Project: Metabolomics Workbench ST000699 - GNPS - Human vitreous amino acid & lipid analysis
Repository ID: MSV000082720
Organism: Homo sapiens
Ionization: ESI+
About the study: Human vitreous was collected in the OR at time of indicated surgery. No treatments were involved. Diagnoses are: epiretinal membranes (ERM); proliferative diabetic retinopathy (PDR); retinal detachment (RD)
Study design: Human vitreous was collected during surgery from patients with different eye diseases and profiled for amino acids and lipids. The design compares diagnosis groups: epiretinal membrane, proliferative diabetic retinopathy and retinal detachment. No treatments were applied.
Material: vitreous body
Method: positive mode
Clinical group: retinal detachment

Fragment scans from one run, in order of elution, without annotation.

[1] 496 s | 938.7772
mz 113.1324 intensity 1 / mz 149.0228 intensity 11 / mz 149.0605 intensity 2 / mz 167.0345 intensity 3 / mz 167.0700 intensity 3 / mz 261.1496 intensity 3 / mz 279.1607 intensity 8 / mz 391.2843 intensity 100 / mz 408.3075 intensity 3 / mz 419.3517 intensity 17 / mz 473.8933 intensity 1 / mz 475.4127 intensity 37 / mz 531.4743 intensity 5 / mz 548.5022 intensity 49 / mz 938.7753 intensity 19

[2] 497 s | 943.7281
mz 301.1412 intensity 2 / mz 413.2646 intensity 100 / mz 553.3953 intensity 1 / mz 553.4573 intensity 32 / mz 943.7346 intensity 49

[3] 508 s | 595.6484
mz 59.0629 intensity 73 / mz 69.0670 intensity 8 / mz 71.0855 intensity 4 / mz 88.1135 intensity 90 / mz 97.0729 intensity 9 / mz 205.1738 intensity 7 / mz 413.2613 intensity 10 / mz 560.5463 intensity 100 / mz 578.5668 intensity 23 / mz 578.5932 intensity 34 / mz 578.6109 intensity 45

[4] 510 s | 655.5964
mz 59.0628 intensity 67 / mz 89.1222 intensity 13 / mz 355.2914 intensity 25 / mz 356.2878 intensity 59 / mz 410.3360 intensity 27 / mz 413.2687 intensity 27 / mz 438.3648 intensity 16 / mz 488.3090 intensity 17 / mz 494.4337 intensity 17 / mz 521.3881 intensity 17 / mz 549.4090 intensity 60 / mz 582.2352 intensity 52 / mz 595.2505 intensity 32 / mz 597.4532 intensity 37 / mz 637.6251 intensity 62 / mz 638.3024 intensity 100 / mz 638.3297 intensity 19 / mz 638.5505 intensity 21

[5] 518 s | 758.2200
mz 147.0654 intensity 1 / mz 149.0452 intensity 1 / mz 207.0327 intensity 1 / mz 221.0845 intensity 3 / mz 266.9995 intensity 1 / mz 281.0513 intensity 13 / mz 295.1036 intensity 1 / mz 299.0621 intensity 3 / mz 326.9666 intensity 1 / mz 341.0184 intensity 6 / mz 355.0706 intensity 5 / mz 359.0288 intensity 1 / mz 415.0377 intensity 5 / mz 429.0894 intensity 9 / mz 503.1071 intensity 12 / mz 741.1921 intensity 1 / mz 755.7873 intensity 1 / mz 758.2223 intensity 100

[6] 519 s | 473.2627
mz 59.0633 intensity 22 / mz 59.9008 intensity 2 / mz 221.0072 intensity 2 / mz 249.0268 intensity 2 / mz 255.0292 intensity 2 / mz 311.1335 intensity 2 / mz 316.8844 intensity 3 / mz 326.9562 intensity 2 / mz 332.8727 intensity 5 / mz 368.8548 intensity 7 / mz 412.8898 intensity 9 / mz 412.9359 intensity 2 / mz 412.9602 intensity 3 / mz 413.1897 intensity 3 / mz 413.2687 intensity 46 / mz 414.2576 intensity 1 / mz 471.7384 intensity 2 / mz 473.2644 intensity 100

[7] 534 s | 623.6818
mz 59.0665 intensity 27 / mz 69.0436 intensity 2 / mz 88.1149 intensity 90 / mz 89.1174 intensity 8 / mz 102.1270 intensity 4 / mz 233.0860 intensity 18 / mz 413.2756 intensity 6 / mz 413.2900 intensity 9 / mz 508.2484 intensity 10 / mz 511.1703 intensity 3 / mz 533.5585 intensity 10 / mz 545.2834 intensity 3 / mz 546.5117 intensity 14 / mz 561.2542 intensity 3 / mz 563.2772 intensity 31 / mz 588.6161 intensity 28 / mz 606.6038 intensity 32 / mz 606.6328 intensity 100

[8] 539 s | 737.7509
mz 88.1130 intensity 28 / mz 179.0001 intensity 4 / mz 180.0016 intensity 2 / mz 194.9950 intensity 3 / mz 264.2696 intensity 2 / mz 431.2873 intensity 3 / mz 432.2890 intensity 6 / mz 449.2917 intensity 3 / mz 450.2957 intensity 10 / mz 579.5354 intensity 7 / mz 632.6331 intensity 15 / mz 650.6428 intensity 7 / mz 684.5687 intensity 8 / mz 702.5792 intensity 40 / mz 719.5989 intensity 3 / mz 720.5184 intensity 39 / mz 720.5875 intensity 36 / mz 737.7469 intensity 100

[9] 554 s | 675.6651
mz 360.3524 intensity 47 / mz 640.6273 intensity 100 / mz 658.6382 intensity 3 / mz 675.6646 intensity 14

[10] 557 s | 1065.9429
mz 113.1327 intensity 2 / mz 149.0232 intensity 10 / mz 167.0337 intensity 3 / mz 261.1484 intensity 3 / mz 279.1593 intensity 7 / mz 360.3521 intensity 4 / mz 391.2845 intensity 100 / mz 392.2879 intensity 1 / mz 408.3110 intensity 4 / mz 640.6280 intensity 70 / mz 658.6371 intensity 4 / mz 675.6647 intensity 26 / mz 1065.9401 intensity 21

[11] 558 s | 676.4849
mz 360.3529 intensity 12 / mz 361.3564 intensity 11 / mz 640.6295 intensity 15 / mz 641.6317 intensity 100 / mz 659.6416 intensity 2

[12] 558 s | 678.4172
mz 360.3569 intensity 7 / mz 361.3555 intensity 15 / mz 362.3575 intensity 13 / mz 363.3623 intensity 4 / mz 640.6467 intensity 3 / mz 641.5582 intensity 2 / mz 641.6331 intensity 7 / mz 642.6346 intensity 95 / mz 643.6367 intensity 100 / mz 660.6503 intensity 2 / mz 661.6500 intensity 2

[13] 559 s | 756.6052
mz 337.2418 intensity 17 / mz 355.2529 intensity 6 / mz 360.3497 intensity 1 / mz 365.1389 intensity 1 / mz 366.1517 intensity 1 / mz 397.2897 intensity 2 / mz 416.3101 intensity 2 / mz 635.5273 intensity 1 / mz 636.5325 intensity 1 / mz 696.3325 intensity 1 / mz 696.5836 intensity 43 / mz 697.5726 intensity 1 / mz 697.6084 intensity 1 / mz 714.5901 intensity 2 / mz 714.6140 intensity 1 / mz 754.1959 intensity 1 / mz 756.6091 intensity 100

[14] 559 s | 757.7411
mz 83.0868 intensity 2 / mz 100.1128 intensity 21 / mz 337.2436 intensity 27 / mz 338.2442 intensity 20 / mz 355.2534 intensity 13 / mz 356.2561 intensity 7 / mz 397.2942 intensity 4 / mz 398.2968 intensity 4 / mz 416.3094 intensity 6 / mz 695.3661 intensity 2 / mz 696.5823 intensity 7 / mz 697.5887 intensity 100 / mz 698.5779 intensity 2 / mz 715.5975 intensity 6 / mz 757.7465 intensity 62

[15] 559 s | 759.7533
mz 60.0841 intensity 3 / mz 100.1139 intensity 5 / mz 101.1160 intensity 3 / mz 102.0949 intensity 3 / mz 102.1284 intensity 100 / mz 337.2461 intensity 9 / mz 338.2347 intensity 4 / mz 355.2667 intensity 2 / mz 356.2556 intensity 5 / mz 504.1080 intensity 2 / mz 696.5589 intensity 3 / mz 696.5799 intensity 10 / mz 697.5690 intensity 4 / mz 697.6028 intensity 4 / mz 699.5699 intensity 3 / mz 699.5945 intensity 3 / mz 699.6377 intensity 6 / mz 759.7571 intensity 77

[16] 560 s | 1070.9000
mz 413.2673 intensity 91 / mz 663.4534 intensity 2 / mz 680.6206 intensity 98 / mz 1070.8964 intensity 100

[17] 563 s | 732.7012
mz 74.0989 intensity 1 / mz 88.1135 intensity 13 / mz 696.5874 intensity 3 / mz 732.6981 intensity 100

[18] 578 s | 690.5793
mz 123.1186 intensity 2 / mz 135.0853 intensity 2 / mz 163.1433 intensity 3 / mz 205.1979 intensity 2 / mz 263.2325 intensity 3 / mz 291.2284 intensity 6 / mz 413.3204 intensity 4 / mz 453.3335 intensity 2 / mz 481.3652 intensity 3 / mz 575.4904 intensity 2 / mz 575.5000 intensity 5 / mz 589.5167 intensity 2 / mz 630.2878 intensity 2 / mz 673.4941 intensity 12 / mz 673.5368 intensity 13 / mz 673.5665 intensity 4 / mz 673.5845 intensity 8 / mz 690.5798 intensity 100

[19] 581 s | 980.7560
mz 291.2310 intensity 7 / mz 347.2579 intensity 2 / mz 655.4918 intensity 11 / mz 963.7268 intensity 100 / mz 980.7527 intensity 26

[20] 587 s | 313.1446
mz 62.9809 intensity 2 / mz 91.0563 intensity 100 / mz 98.9808 intensity 7 / mz 105.0311 intensity 24 / mz 149.0235 intensity 71 / mz 149.0555 intensity 8 / mz 205.0879 intensity 33 / mz 226.9960 intensity 36 / mz 239.0643 intensity 21 / mz 269.0502 intensity 15 / mz 271.9413 intensity 38 / mz 296.2596 intensity 12 / mz 313.1418 intensity 24

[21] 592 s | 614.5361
mz 88.1135 intensity 75 / mz 266.9959 intensity 15 / mz 281.0195 intensity 26 / mz 283.0046 intensity 8 / mz 299.0240 intensity 15 / mz 309.0499 intensity 9 / mz 313.2778 intensity 17 / mz 341.3019 intensity 19 / mz 355.2939 intensity 15 / mz 453.3561 intensity 8 / mz 453.3933 intensity 24 / mz 549.3329 intensity 11 / mz 551.3123 intensity 9 / mz 563.3473 intensity 15 / mz 579.3724 intensity 26 / mz 579.5386 intensity 63 / mz 597.3978 intensity 7 / mz 614.5294 intensity 100

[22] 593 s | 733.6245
mz 59.0628 intensity 8 / mz 88.1102 intensity 1 / mz 88.1215 intensity 2 / mz 184.0723 intensity 2 / mz 579.5313 intensity 17 / mz 698.6733 intensity 2 / mz 733.6286 intensity 100

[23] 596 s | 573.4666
mz 59.0629 intensity 19 / mz 102.1279 intensity 6 / mz 155.1439 intensity 6 / mz 183.1767 intensity 3 / mz 327.2503 intensity 4 / mz 328.2592 intensity 4 / mz 355.2840 intensity 16 / mz 356.2894 intensity 26 / mz 383.3149 intensity 44 / mz 384.3177 intensity 100 / mz 411.3455 intensity 18 / mz 412.3506 intensity 41 / mz 413.2653 intensity 3 / mz 415.2763 intensity 4 / mz 513.2154 intensity 5 / mz 529.2521 intensity 3 / mz 538.3375 intensity 4 / mz 556.3364 intensity 4

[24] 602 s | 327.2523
mz 57.0736 intensity 9 / mz 98.9841 intensity 3 / mz 109.0965 intensity 1 / mz 127.1117 intensity 9 / mz 152.0571 intensity 2 / mz 215.0239 intensity 5 / mz 223.0056 intensity 2 / mz 224.9768 intensity 17 / mz 228.0937 intensity 3 / mz 229.1116 intensity 1 / mz 233.0346 intensity 3 / mz 251.0043 intensity 2 / mz 251.0475 intensity 3 / mz 265.9851 intensity 2 / mz 266.9874 intensity 49 / mz 286.0234 intensity 1 / mz 310.2759 intensity 3 / mz 327.2540 intensity 100

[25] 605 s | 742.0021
mz 524.4682 intensity 1 / mz 577.8502 intensity 22 / mz 658.9337 intensity 1 / mz 659.9307 intensity 11 / mz 706.6792 intensity 1 / mz 742.0037 intensity 100

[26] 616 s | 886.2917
mz 580.8275 intensity 4 / mz 581.8358 intensity 44 / mz 582.8382 intensity 4 / mz 612.8823 intensity 1 / mz 613.8918 intensity 22 / mz 614.8956 intensity 2 / mz 867.8351 intensity 1 / mz 877.7280 intensity 1 / mz 886.2942 intensity 100

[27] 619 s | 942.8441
mz 59.0621 intensity 4 / mz 88.1144 intensity 10 / mz 763.4863 intensity 1 / mz 802.7957 intensity 2 / mz 857.6570 intensity 1 / mz 859.6069 intensity 2 / mz 882.5735 intensity 9 / mz 882.6064 intensity 1 / mz 907.6435 intensity 1 / mz 925.7657 intensity 1 / mz 942.8381 intensity 100

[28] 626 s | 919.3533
mz 611.9125 intensity 1 / mz 612.8868 intensity 10 / mz 613.8905 intensity 71 / mz 614.8939 intensity 88 / mz 615.9026 intensity 14 / mz 916.3975 intensity 3 / mz 919.3516 intensity 100

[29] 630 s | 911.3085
mz 605.8419 intensity 2 / mz 606.8472 intensity 21 / mz 607.8536 intensity 24 / mz 608.8596 intensity 20 / mz 609.8655 intensity 17 / mz 610.8718 intensity 15 / mz 611.8788 intensity 9 / mz 612.8842 intensity 6 / mz 613.8904 intensity 2 / mz 911.3062 intensity 100

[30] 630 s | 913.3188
mz 607.8524 intensity 3 / mz 608.8598 intensity 30 / mz 609.8666 intensity 36 / mz 610.8731 intensity 29 / mz 611.8793 intensity 20 / mz 612.8844 intensity 12 / mz 613.8905 intensity 5 / mz 614.8947 intensity 1 / mz 910.3947 intensity 1 / mz 913.3201 intensity 100

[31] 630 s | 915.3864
mz 609.8657 intensity 12 / mz 610.8723 intensity 95 / mz 611.8793 intensity 100 / mz 612.8848 intensity 68 / mz 613.8909 intensity 27 / mz 614.8930 intensity 4 / mz 912.3891 intensity 3

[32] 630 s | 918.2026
mz 611.8857 intensity 4 / mz 612.8858 intensity 23 / mz 613.8911 intensity 100 / mz 614.8980 intensity 19 / mz 615.8947 intensity 1 / mz 915.3948 intensity 1

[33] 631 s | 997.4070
mz 60.0847 intensity 6 / mz 102.1278 intensity 100 / mz 611.8837 intensity 15 / mz 612.8871 intensity 41 / mz 613.8886 intensity 31 / mz 915.2451 intensity 37 / mz 915.2665 intensity 25 / mz 924.3087 intensity 25 / mz 995.1406 intensity 52

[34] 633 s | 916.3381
mz 610.8726 intensity 4 / mz 611.8790 intensity 43 / mz 612.8856 intensity 38 / mz 613.8906 intensity 15 / mz 614.8942 intensity 2 / mz 913.3965 intensity 1 / mz 916.3386 intensity 100

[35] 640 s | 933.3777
mz 100.1126 intensity 1 / mz 612.8585 intensity 3 / mz 612.8979 intensity 12 / mz 613.8802 intensity 3 / mz 613.9025 intensity 3 / mz 614.9059 intensity 2 / mz 627.8931 intensity 3 / mz 628.9118 intensity 39 / mz 629.9133 intensity 18 / mz 675.5181 intensity 2 / mz 933.3723 intensity 100

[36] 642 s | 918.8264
mz 59.0622 intensity 6 / mz 60.0672 intensity 1 / mz 369.3408 intensity 1 / mz 550.1987 intensity 2 / mz 612.8716 intensity 4 / mz 613.8923 intensity 48 / mz 614.8874 intensity 5 / mz 696.5872 intensity 2 / mz 823.4794 intensity 1 / mz 841.4614 intensity 2 / mz 841.4876 intensity 2 / mz 858.5789 intensity 2 / mz 858.7165 intensity 6 / mz 859.6048 intensity 3 / mz 883.9036 intensity 2 / mz 900.7513 intensity 1 / mz 901.8478 intensity 2 / mz 918.8278 intensity 100

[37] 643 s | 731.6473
mz 59.0647 intensity 18 / mz 675.6469 intensity 2 / mz 689.3461 intensity 9 / mz 731.6486 intensity 100

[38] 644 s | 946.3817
mz 609.8677 intensity 8 / mz 610.8558 intensity 1 / mz 610.8791 intensity 7 / mz 611.8803 intensity 7 / mz 612.8837 intensity 4 / mz 613.8900 intensity 1 / mz 613.9124 intensity 1 / mz 640.9135 intensity 1 / mz 640.9332 intensity 1 / mz 641.9179 intensity 11 / mz 642.9257 intensity 13 / mz 642.9700 intensity 1 / mz 643.9324 intensity 12 / mz 644.9426 intensity 8 / mz 645.9598 intensity 2 / mz 646.9655 intensity 1 / mz 907.7665 intensity 1 / mz 946.3828 intensity 100

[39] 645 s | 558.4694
mz 59.0626 intensity 7 / mz 60.0663 intensity 1 / mz 88.1139 intensity 100 / mz 155.1407 intensity 5 / mz 341.2839 intensity 5 / mz 355.2824 intensity 11 / mz 369.2644 intensity 38 / mz 369.2999 intensity 22 / mz 383.3096 intensity 19 / mz 397.3201 intensity 8 / mz 425.3593 intensity 3 / mz 541.3942 intensity 7

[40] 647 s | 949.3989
mz 612.8658 intensity 3 / mz 612.9005 intensity 15 / mz 613.8876 intensity 8 / mz 644.9343 intensity 15 / mz 644.9598 intensity 16 / mz 645.9487 intensity 17 / mz 816.3804 intensity 1 / mz 949.4043 intensity 100

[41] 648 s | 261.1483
mz 82.9968 intensity 23 / mz 97.9956 intensity 7 / mz 98.9751 intensity 100 / mz 99.9805 intensity 66 / mz 116.9879 intensity 32 / mz 140.0009 intensity 37 / mz 141.0019 intensity 13 / mz 158.9941 intensity 35 / mz 159.0326 intensity 22 / mz 159.0473 intensity 9 / mz 160.0034 intensity 46 / mz 160.0380 intensity 49 / mz 177.0062 intensity 10 / mz 177.0419 intensity 10 / mz 178.0433 intensity 15 / mz 200.0602 intensity 21 / mz 201.0595 intensity 10 / mz 201.0714 intensity 16

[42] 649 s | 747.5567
mz 123.1190 intensity 1 / mz 135.1173 intensity 1 / mz 147.1169 intensity 2 / mz 161.1315 intensity 1 / mz 219.2099 intensity 1 / mz 243.2114 intensity 1 / mz 247.2436 intensity 1 / mz 257.2220 intensity 1 / mz 259.2409 intensity 2 / mz 273.2599 intensity 1 / mz 287.2702 intensity 2 / mz 318.1789 intensity 1 / mz 319.1937 intensity 22 / mz 337.2071 intensity 6 / mz 369.3500 intensity 28 / mz 369.3903 intensity 1 / mz 379.2180 intensity 10 / mz 747.5588 intensity 100

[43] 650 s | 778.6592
mz 116.1432 intensity 5 / mz 209.0089 intensity 3 / mz 221.0454 intensity 12 / mz 237.0428 intensity 7 / mz 253.0390 intensity 6 / mz 461.2899 intensity 4 / mz 473.3330 intensity 16 / mz 479.2905 intensity 6 / mz 489.3207 intensity 5 / mz 491.3406 intensity 16 / mz 507.3376 intensity 3 / mz 725.6151 intensity 5 / mz 731.5878 intensity 6 / mz 741.2416 intensity 3 / mz 743.6176 intensity 100 / mz 761.6262 intensity 26 / mz 761.7835 intensity 3 / mz 778.6567 intensity 77

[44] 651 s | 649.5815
mz 81.0694 intensity 1 / mz 88.1150 intensity 1 / mz 147.1178 intensity 2 / mz 203.1739 intensity 3 / mz 259.2808 intensity 2 / mz 287.2705 intensity 1 / mz 347.2989 intensity 2 / mz 361.3155 intensity 15 / mz 369.3575 intensity 17 / mz 373.3097 intensity 5 / mz 375.3295 intensity 1 / mz 469.3995 intensity 1 / mz 497.4440 intensity 1 / mz 552.4879 intensity 5 / mz 562.3896 intensity 4 / mz 562.4113 intensity 2 / mz 562.4471 intensity 2 / mz 649.5912 intensity 100

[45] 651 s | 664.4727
mz 102.1271 intensity 7 / mz 124.9737 intensity 10 / mz 231.1974 intensity 6 / mz 369.3510 intensity 45 / mz 440.2180 intensity 4 / mz 495.2729 intensity 21 / mz 496.2623 intensity 34 / mz 552.3221 intensity 11 / mz 552.3450 intensity 41 / mz 584.4771 intensity 36 / mz 607.3946 intensity 5 / mz 608.3873 intensity 12 / mz 608.4169 intensity 51 / mz 629.5270 intensity 87 / mz 647.5413 intensity 100 / mz 647.5723 intensity 19 / mz 655.9931 intensity 5

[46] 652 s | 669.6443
mz 135.1152 intensity 2 / mz 147.1163 intensity 2 / mz 148.1205 intensity 2 / mz 161.1311 intensity 3 / mz 162.1360 intensity 2 / mz 176.1510 intensity 2 / mz 244.2162 intensity 2 / mz 246.2256 intensity 2 / mz 258.2336 intensity 2 / mz 259.2349 intensity 2 / mz 260.2432 intensity 3 / mz 274.2601 intensity 2 / mz 369.1592 intensity 2 / mz 369.3523 intensity 25 / mz 370.3555 intensity 80 / mz 371.3592 intensity 100 / mz 372.3622 intensity 48 / mz 652.6150 intensity 2

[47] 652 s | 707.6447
mz 59.0623 intensity 48 / mz 125.1307 intensity 1 / mz 317.2501 intensity 4 / mz 399.3774 intensity 4 / mz 543.2258 intensity 3 / mz 549.4044 intensity 15 / mz 610.5333 intensity 11 / mz 647.2529 intensity 3 / mz 648.5394 intensity 3 / mz 672.6961 intensity 20 / mz 690.5179 intensity 14 / mz 695.7813 intensity 3 / mz 707.6371 intensity 100

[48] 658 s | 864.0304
mz 83.0859 intensity 3 / mz 563.5339 intensity 8 / mz 563.5540 intensity 21 / mz 564.5383 intensity 100 / mz 564.6008 intensity 10 / mz 577.5061 intensity 3 / mz 577.5281 intensity 18 / mz 578.5292 intensity 23 / mz 579.5443 intensity 23 / mz 589.5487 intensity 43 / mz 589.5818 intensity 3 / mz 590.5508 intensity 69 / mz 590.5748 intensity 14 / mz 592.5671 intensity 21 / mz 828.8522 intensity 16 / mz 828.8947 intensity 6 / mz 846.8287 intensity 6 / mz 846.8821 intensity 13

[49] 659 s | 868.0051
mz 253.2523 intensity 2 / mz 254.2558 intensity 1 / mz 578.6765 intensity 2 / mz 579.5331 intensity 73 / mz 580.5363 intensity 100 / mz 865.0289 intensity 3

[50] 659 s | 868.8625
mz 253.2524 intensity 1 / mz 578.6731 intensity 1 / mz 579.5342 intensity 31 / mz 580.5375 intensity 94 / mz 581.5404 intensity 100 / mz 866.0277 intensity 2

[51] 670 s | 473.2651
mz 59.0627 intensity 22 / mz 88.1149 intensity 5 / mz 413.2625 intensity 24 / mz 473.2662 intensity 100

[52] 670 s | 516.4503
mz 57.0724 intensity 4 / mz 127.1122 intensity 8 / mz 155.1426 intensity 3 / mz 327.2535 intensity 60 / mz 355.2847 intensity 100 / mz 383.3144 intensity 2

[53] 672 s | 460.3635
mz 57.0760 intensity 5 / mz 71.0519 intensity 2 / mz 88.1137 intensity 7 / mz 102.1306 intensity 7 / mz 127.1102 intensity 23 / mz 133.0862 intensity 2 / mz 201.1476 intensity 3 / mz 271.1879 intensity 69 / mz 271.2060 intensity 11 / mz 299.1857 intensity 24 / mz 299.2225 intensity 100 / mz 299.2427 intensity 4 / mz 327.2024 intensity 2 / mz 327.2554 intensity 68 / mz 355.2607 intensity 4 / mz 355.2829 intensity 72 / mz 443.3132 intensity 4 / mz 460.3600 intensity 87

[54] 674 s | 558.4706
mz 57.0730 intensity 5 / mz 59.0631 intensity 9 / mz 88.1143 intensity 81 / mz 127.1079 intensity 6 / mz 355.2842 intensity 37 / mz 369.2620 intensity 66 / mz 369.2990 intensity 13 / mz 383.3222 intensity 31 / mz 397.2862 intensity 8 / mz 397.3016 intensity 3 / mz 397.3298 intensity 6 / mz 444.9808 intensity 3 / mz 558.4677 intensity 100

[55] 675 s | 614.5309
mz 88.1128 intensity 100 / mz 116.1421 intensity 8 / mz 267.0037 intensity 8 / mz 281.0118 intensity 13 / mz 295.0262 intensity 9 / mz 299.0266 intensity 15 / mz 341.3049 intensity 15 / mz 355.2935 intensity 11 / mz 549.3320 intensity 11 / mz 563.3400 intensity 48 / mz 579.1957 intensity 7 / mz 579.3750 intensity 38 / mz 579.5014 intensity 8 / mz 579.5243 intensity 16 / mz 579.5439 intensity 33 / mz 581.3599 intensity 8 / mz 597.3970 intensity 35 / mz 614.5352 intensity 90

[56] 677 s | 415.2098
mz 88.1141 intensity 20 / mz 89.1186 intensity 10 / mz 102.1285 intensity 31 / mz 103.1331 intensity 8 / mz 119.0844 intensity 87 / mz 128.9538 intensity 11 / mz 256.9662 intensity 7 / mz 288.9919 intensity 9 / mz 294.9495 intensity 11 / mz 295.1877 intensity 12 / mz 302.1415 intensity 13 / mz 303.1526 intensity 9 / mz 305.0082 intensity 10 / mz 354.9463 intensity 16 / mz 354.9870 intensity 12 / mz 355.0713 intensity 10 / mz 397.3047 intensity 16 / mz 415.2095 intensity 100

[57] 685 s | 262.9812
mz 62.9851 intensity 7 / mz 101.0092 intensity 18 / mz 101.9558 intensity 1 / mz 102.9669 intensity 5 / mz 104.9936 intensity 63 / mz 105.0304 intensity 5 / mz 143.0335 intensity 2 / mz 143.0563 intensity 6 / mz 158.9892 intensity 2 / mz 162.0046 intensity 11 / mz 180.9756 intensity 13 / mz 180.9858 intensity 3 / mz 220.9705 intensity 11 / mz 221.0508 intensity 4 / mz 262.9835 intensity 100

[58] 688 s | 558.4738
mz 59.0647 intensity 11 / mz 59.0702 intensity 9 / mz 88.1131 intensity 100 / mz 88.8829 intensity 7 / mz 141.0957 intensity 14 / mz 341.2755 intensity 16 / mz 355.2856 intensity 60 / mz 366.9049 intensity 7 / mz 369.2655 intensity 43 / mz 369.2794 intensity 6 / mz 369.2994 intensity 19 / mz 369.3528 intensity 9 / mz 383.3109 intensity 31 / mz 383.3291 intensity 14 / mz 397.2997 intensity 31 / mz 397.3298 intensity 20 / mz 523.3226 intensity 7 / mz 541.4218 intensity 10

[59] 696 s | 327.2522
mz 57.0726 intensity 12 / mz 59.0587 intensity 2 / mz 109.1035 intensity 2 / mz 127.1125 intensity 16 / mz 137.0210 intensity 3 / mz 152.0610 intensity 6 / mz 153.0701 intensity 2 / mz 174.9972 intensity 2 / mz 215.0268 intensity 5 / mz 224.9775 intensity 34 / mz 228.0908 intensity 1 / mz 251.0419 intensity 2 / mz 266.9891 intensity 64 / mz 283.0110 intensity 2 / mz 286.1036 intensity 2 / mz 309.2504 intensity 1 / mz 310.1955 intensity 2 / mz 327.2520 intensity 100

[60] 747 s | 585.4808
mz 59.0629 intensity 30 / mz 102.1270 intensity 1 / mz 195.1825 intensity 1 / mz 413.2608 intensity 4 / mz 508.3364 intensity 3 / mz 525.1585 intensity 5 / mz 525.3445 intensity 11 / mz 585.4770 intensity 100
